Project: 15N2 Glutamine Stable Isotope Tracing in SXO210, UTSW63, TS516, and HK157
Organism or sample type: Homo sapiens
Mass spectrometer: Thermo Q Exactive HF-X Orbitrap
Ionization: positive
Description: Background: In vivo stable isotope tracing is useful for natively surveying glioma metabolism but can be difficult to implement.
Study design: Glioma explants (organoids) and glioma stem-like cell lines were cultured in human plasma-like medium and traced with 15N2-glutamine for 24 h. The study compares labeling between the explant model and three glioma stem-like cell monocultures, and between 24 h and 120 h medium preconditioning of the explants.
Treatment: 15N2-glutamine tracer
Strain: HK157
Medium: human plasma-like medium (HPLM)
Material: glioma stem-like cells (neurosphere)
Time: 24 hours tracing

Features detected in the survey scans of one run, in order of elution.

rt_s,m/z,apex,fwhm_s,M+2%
524,383.964,3.8e4,10,-
524,210.997,3.5e4,28,-
524,430.033,2.9e4,6,-
524,422.125,2.9e4,8,-
524,175.119,2.7e4,10,-
524,188.175,2.3e4,7,-
525,480.055,2.0e5,9,-
525,458.073,2.0e5,9,-
525,277.025,8.0e4,9,-
525,374.038,7.9e4,8,-
525,251.090,7.9e4,17,-
525,306.057,7.9e4,8,-
525,352.056,7.8e4,13,-
525,329.007,5.2e4,7,-
525,312.176,4.4e4,12,-
525,218.124,4.3e4,6,-
525,125.071,4.1e4,7,-
525,322.999,3.8e4,9,-
525,405.946,3.5e4,8,-
525,278.112,3.3e4,5,-
525,169.133,3.0e4,14,-
525,345.086,3.0e4,20,-
525,209.068,3.0e4,6,-
526,219.026,1.9e5,7,-
526,136.061,1.6e5,20,-
526,244.078,1.0e5,7,-
526,383.115,9.8e4,6,-
526,496.029,8.2e4,8,-
526,367.990,7.5e4,8,-
526,235.080,6.6e4,17,-
526,405.198,6.6e4,16,-
526,519.099,5.9e4,6,-
526,84.081,5.1e4,55,-
526,277.061,4.3e4,22,-
526,263.061,4.0e4,6,-
526,558.031,3.8e4,5,-
526,281.029,3.0e4,7,-
527,176.091,1.1e5,12,-
527,276.118,9.9e4,8,-
527,227.063,9.5e4,15,-
527,122.056,7.2e4,26,-
527,290.083,5.3e4,9,-
527,177.086,5.1e4,22,-
527,518.010,4.9e4,7,-
527,247.014,4.3e4,8,-
527,231.040,4.0e4,7,-
527,656.967,3.9e4,6,-
527,122.088,3.7e4,24,-
527,422.957,3.5e4,5,-
527,158.153,3.4e4,31,-
527,348.044,3.0e4,9,-
527,669.072,2.1e4,6,-
528,361.018,2.0e5,10,-
528,209.058,1.6e5,12,-
528,232.061,1.2e5,16,-
528,655.084,9.4e4,6,-
528,307.025,4.9e4,9,-
528,377.996,3.8e4,6,-
528,677.065,3.6e4,5,-
528,118.065,3.3e4,6,-
529,235.992,3.3e5,7,-
529,248.035,1.7e5,23,-
529,215.007,1.5e5,8,-
529,122.078,1.1e5,5,-
529,221.016,1.1e5,8,-
529,268.102,8.3e4,14,-
529,88.039,8.2e4,10,-
529,122.106,7.5e4,22,-
529,257.974,6.7e4,6,-
529,191.066,6.2e4,9,-
529,693.039,5.5e4,5,-
529,84.064,5.1e4,15,-
529,304.160,3.9e4,16,-
529,119.081,3.1e4,29,-
529,138.066,2.2e4,24,-
531,251.966,6.5e4,7,-
531,242.000,6.3e4,6,-
531,301.078,6.0e4,7,-
531,561.104,5.4e4,8,-
531,257.076,4.6e4,10,-
531,232.140,4.5e4,12,-
531,236.989,4.5e4,6,-
531,253.084,4.4e4,19,-
531,125.107,3.4e4,17,-
531,193.133,2.9e4,20,-
532,528.090,3.0e5,7,-
532,550.072,2.4e5,8,-
532,245.112,1.6e5,9,-
532,539.122,1.0e5,7,-
532,199.107,6.9e4,6,-
532,177.052,6.5e4,7,-
532,89.034,2.2e4,8,-
533,116.070,3.0e5,23,-
533,176.055,2.2e5,9,-
533,152.022,2.2e5,8,-
533,198.088,1.8e5,17,-
533,136.061,1.7e5,8,-
533,195.016,1.5e5,7,-
533,194.102,1.5e5,15,-
533,353.061,1.0e5,8,-
533,293.990,9.4e4,8,-
533,572.053,9.3e4,8,-
533,467.041,9.0e4,7,-
533,269.944,8.7e4,9,-
533,158.044,8.5e4,7,-
533,761.108,7.9e4,5,-
533,327.975,7.8e4,10,-
533,783.089,7.6e4,7,-
533,102.127,7.3e4,7,-
533,204.134,7.3e4,9,-
533,375.043,6.5e4,9,-
533,285.104,6.3e4,8,-
533,275.951,6.0e4,10,-
533,357.055,6.0e4,6,-
533,170.096,5.9e4,20,-
533,262.139,5.6e4,7,-
533,542.079,4.6e4,6,-
533,160.060,4.3e4,8,-
533,760.583,4.2e4,8,-
533,262.110,3.5e4,28,-
533,449.030,3.3e4,5,-
534,231.987,3.2e5,7,-
534,112.050,3.1e5,16,-
534,290.019,2.6e5,9,-
534,210.079,2.6e5,14,-
534,566.045,1.9e5,9,-
534,262.027,1.9e5,9,-
534,213.039,1.7e5,7,-
534,224.844,1.5e5,15,-
534,335.072,1.5e5,8,-
534,739.124,1.4e5,6,-
534,312.001,1.4e5,9,-
534,403.130,1.3e5,20,-
534,262.050,1.3e5,7,-
534,461.033,1.3e5,6,-
534,246.053,1.2e5,12,-
534,194.032,1.1e5,6,-
534,505.026,1.1e5,5,-
534,324.058,1.0e5,12,-
534,309.093,9.8e4,16,-
534,483.044,9.7e4,6,-
534,276.154,9.1e4,10,-
534,185.076,8.6e4,10,-
534,478.073,8.2e4,5,-
534,236.072,7.5e4,15,-
534,483.016,7.4e4,6,-
534,317.961,6.4e4,6,-
534,456.091,6.3e4,7,-
534,144.982,5.8e4,14,-
534,118.068,5.0e4,16,-
534,610.009,4.6e4,7,-
534,333.935,4.6e4,5,-
534,194.084,4.6e4,13,-
534,235.092,4.6e4,6,-
534,492.239,4.4e4,14,-
534,564.061,4.3e4,6,-
534,300.859,4.2e4,17,-
534,227.124,4.0e4,5,-
534,162.034,3.7e4,23,-
534,204.097,3.4e4,21,-
534,239.105,3.3e4,17,-
534,217.081,3.2e4,13,-
534,314.146,3.2e4,7,-
534,333.168,3.0e4,12,-
534,604.002,2.8e4,7,-
534,213.094,2.5e4,9,-
535,325.055,1.7e5,7,-
535,434.109,1.7e5,7,-
535,113.047,1.2e5,9,-
535,326.052,1.1e5,9,-
535,447.066,1.1e5,7,-
535,224.842,9.7e4,10,-
535,588.027,9.2e4,9,-
535,205.082,8.6e4,12,-
535,259.977,7.0e4,7,-
535,100.112,6.7e4,21,-
535,568.043,6.0e4,7,-
535,162.076,6.0e4,24,-
535,112.112,4.5e4,36,-
535,256.006,4.2e4,12,-
535,320.967,3.2e4,15,-
535,77.636,2.8e4,9,-
535,116.107,2.7e4,10,-
535,77.624,2.7e4,5,-
535,118.065,2.5e4,25,-
536,131.046,8.2e4,10,-
536,114.044,8.1e4,7,-
536,347.037,7.3e4,9,-
536,449.060,5.9e4,9,-
536,229.021,5.9e4,16,-
536,346.039,4.6e4,7,-
536,583.031,3.7e4,6,-
536,126.055,3.7e4,15,-
536,392.983,3.2e4,13,-
536,206.066,2.8e4,30,-
538,267.037,2.0e5,15,-
538,283.011,1.5e5,7,-
538,289.019,7.5e4,10,-
538,448.063,7.3e4,8,-
538,144.065,7.1e4,12,-
